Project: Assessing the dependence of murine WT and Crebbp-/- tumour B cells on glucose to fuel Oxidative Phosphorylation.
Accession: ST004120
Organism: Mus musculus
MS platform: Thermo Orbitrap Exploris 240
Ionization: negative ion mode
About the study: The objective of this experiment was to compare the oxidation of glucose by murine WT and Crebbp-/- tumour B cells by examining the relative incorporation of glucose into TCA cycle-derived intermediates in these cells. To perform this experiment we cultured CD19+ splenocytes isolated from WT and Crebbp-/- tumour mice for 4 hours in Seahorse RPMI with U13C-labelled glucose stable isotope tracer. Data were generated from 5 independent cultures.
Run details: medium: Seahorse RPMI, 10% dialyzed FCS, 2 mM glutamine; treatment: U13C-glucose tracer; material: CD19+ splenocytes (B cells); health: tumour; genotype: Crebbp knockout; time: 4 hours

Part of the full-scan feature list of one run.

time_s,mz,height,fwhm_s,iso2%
481,272.883,1.2e5,4,-
481,154.947,6.6e4,9,-
481,355.098,4.9e4,7,-
481,276.932,4.5e4,15,-
481,496.109,4.3e4,5,-
482,206.047,2.2e5,10,-
482,377.142,1.4e5,11,-
482,368.038,1.3e5,11,-
482,321.130,1.2e5,11,-
482,221.077,1.0e5,8,-
482,250.037,7.4e4,10,-
482,235.954,6.4e4,7,-
482,76.519,4.9e4,6,-
482,421.168,4.1e4,9,-
483,148.052,1.7e5,8,-
483,350.040,1.3e5,6,-
483,306.064,1.1e5,6,-
483,750.234,5.4e4,15,-
483,218.067,4.5e4,6,-
483,167.054,4.0e4,16,-
484,539.146,3.2e5,13,-
484,446.091,9.6e4,8,-
484,675.122,6.4e4,10,-
484,488.028,5.2e4,8,-
484,344.023,4.4e4,6,-
484,444.199,4.4e4,27,-
485,517.164,5.1e5,12,9
485,635.143,2.5e5,6,-
485,311.093,2.0e5,10,-
485,272.089,1.9e5,9,-
485,653.140,1.7e5,9,-
485,307.075,1.6e5,12,-
485,824.249,1.0e5,8,-
485,658.156,9.0e4,8,-
485,657.125,8.4e4,6,-
485,76.520,7.5e4,7,-
485,344.032,5.3e4,14,-
485,333.124,5.1e4,8,-
485,545.071,4.7e4,12,-
485,404.053,4.3e4,8,-
485,321.064,4.1e4,5,-
485,80.012,3.8e4,35,-
486,613.160,3.9e5,6,-
486,321.087,2.7e5,13,-
486,379.116,1.7e5,8,-
486,152.535,1.6e5,9,-
486,324.094,1.5e5,11,-
486,672.136,8.1e4,13,-
486,728.252,7.4e4,13,-
486,846.231,7.4e4,7,-
486,357.071,5.6e4,6,-
487,662.102,2.6e5,12,22
487,99.045,1.5e5,15,-
487,217.072,4.9e4,66,-
487,310.090,4.8e4,6,-
487,354.061,4.4e4,10,-
487,390.981,4.1e4,12,-
487,288.066,4.0e4,10,-
487,302.045,3.9e4,9,-
488,149.056,4.0e5,5,-
488,475.111,3.1e5,10,-
488,304.061,2.7e5,12,-
488,305.045,2.4e5,12,-
488,667.119,2.3e5,12,15
488,497.093,2.2e5,8,-
488,491.076,5.5e4,10,-
488,453.136,5.2e4,6,-
488,461.160,5.0e4,28,-
488,297.153,4.0e4,43,-
488,193.014,3.8e4,42,-
489,320.011,2.5e5,16,-
489,188.056,1.1e5,11,-
489,306.089,9.2e4,9,-
489,475.099,7.0e4,8,-
489,814.172,6.7e4,9,-
489,202.003,6.4e4,15,-
489,186.026,5.5e4,15,-
489,170.035,5.4e4,12,-
489,549.154,4.9e4,9,-
489,139.007,4.2e5,29,-
489,231.062,1.8e5,7,-
489,766.108,1.3e5,9,-
489,493.109,1.1e5,10,-
489,708.182,7.8e4,8,-
489,169.031,7.3e4,15,-
489,520.108,6.7e4,11,-
489,88.988,4.7e4,30,-
489,540.054,4.5e4,18,-
489,306.041,4.3e4,13,-
489,212.093,4.1e4,82,-
489,195.997,3.8e4,163,-
490,165.019,7.3e5,75,-
490,183.971,2.7e5,8,-
490,338.066,1.7e5,14,-
490,515.091,1.1e5,12,-
490,201.981,1.1e5,6,-
490,809.155,7.7e4,8,-
490,590.204,7.0e4,13,-
490,130.042,6.6e4,10,-
490,184.002,6.1e4,15,-
490,498.126,5.4e4,10,-
491,104.035,5.1e5,9,-
491,568.222,2.1e5,11,-
491,165.058,1.0e5,21,-
491,382.550,1.0e5,8,-
491,107.045,8.0e4,8,-
491,737.257,6.8e4,10,-
491,186.041,5.4e4,10,-
491,396.166,5.4e4,26,-
491,216.088,4.7e4,39,-
491,771.125,4.4e4,5,-
492,526.169,4.7e5,10,17
492,105.039,1.4e5,8,-
492,484.116,1.2e5,9,-
492,339.070,8.8e4,9,-
492,327.997,8.8e4,10,-
492,491.108,8.4e4,8,-
492,506.098,8.3e4,9,-
492,359.045,7.6e4,10,-
492,121.041,6.8e4,22,-
492,476.115,6.1e4,12,-
492,353.036,5.8e4,8,-
492,332.058,4.9e4,6,-
492,83.025,4.8e4,31,-
492,301.023,4.4e4,100,-
492,144.030,3.9e4,13,-
492,187.098,3.8e4,22,-
492,486.122,3.7e4,6,-
492,158.046,3.7e4,74,-
493,261.073,7.2e5,8,-
493,337.063,6.2e5,10,-
493,293.099,2.8e5,8,11
493,175.025,2.6e5,10,-
493,280.020,2.3e5,7,-
493,331.046,2.1e5,10,18
493,318.091,1.8e5,9,-
493,548.151,1.6e5,11,-
493,76.031,1.5e5,7,-
493,147.043,1.4e5,10,-
493,258.038,1.3e5,7,-
493,250.020,1.1e5,10,-
493,136.991,1.0e5,29,-
493,204.051,8.0e4,9,-
493,478.099,7.5e4,6,-
493,266.005,7.3e4,10,-
493,500.081,6.7e4,7,-
493,317.057,6.7e4,8,-
493,265.148,6.3e4,18,-
493,440.051,5.4e4,7,-
493,244.023,5.2e4,8,-
494,110.985,4.7e5,9,-
494,214.049,2.1e5,8,-
494,322.073,1.9e5,8,-
494,343.995,1.6e5,7,-
494,188.963,1.3e5,8,-
494,82.961,9.2e4,291,-
494,145.014,8.0e4,15,-
494,266.940,7.8e4,8,-
494,243.062,7.4e4,9,-
494,189.040,7.2e4,56,-
494,449.055,6.5e4,6,-
494,313.004,5.9e4,19,-
494,695.205,5.7e4,7,-
494,338.073,4.7e4,14,-
494,484.103,4.7e4,6,-
495,331.055,1.9e5,9,-
495,307.115,8.9e4,8,-
495,353.028,5.5e4,11,-
495,146.021,4.6e4,9,-
495,529.179,4.2e4,8,-
496,168.028,7.1e5,15,-
496,195.906,2.2e5,6,-
496,397.988,1.0e5,14,-
496,252.018,4.5e4,5,-
496,92.022,3.7e4,8,-
497,476.165,1.5e5,5,-
497,267.072,1.3e5,7,-
497,208.020,9.2e4,6,-
497,304.115,8.4e4,7,-
497,247.094,7.0e4,7,-
497,326.125,5.1e4,31,-
497,201.040,4.4e4,101,-
498,329.112,5.9e5,7,6
498,132.030,4.8e5,3,-
498,498.147,2.1e5,5,-
498,540.200,1.7e5,7,-
498,191.056,1.3e5,25,-
498,709.235,1.0e5,5,-
498,407.089,5.7e4,4,-
498,687.253,4.8e4,5,-
498,520.129,4.7e4,4,-
498,751.287,4.6e4,4,-
498,169.087,4.1e4,61,-
499,78.959,6.9e5,7,-
499,351.094,3.4e5,6,-
499,659.231,1.4e5,5,-
499,489.143,1.3e5,13,-
499,681.214,8.9e4,4,-
499,562.182,8.5e4,5,-
499,373.076,4.9e4,4,-
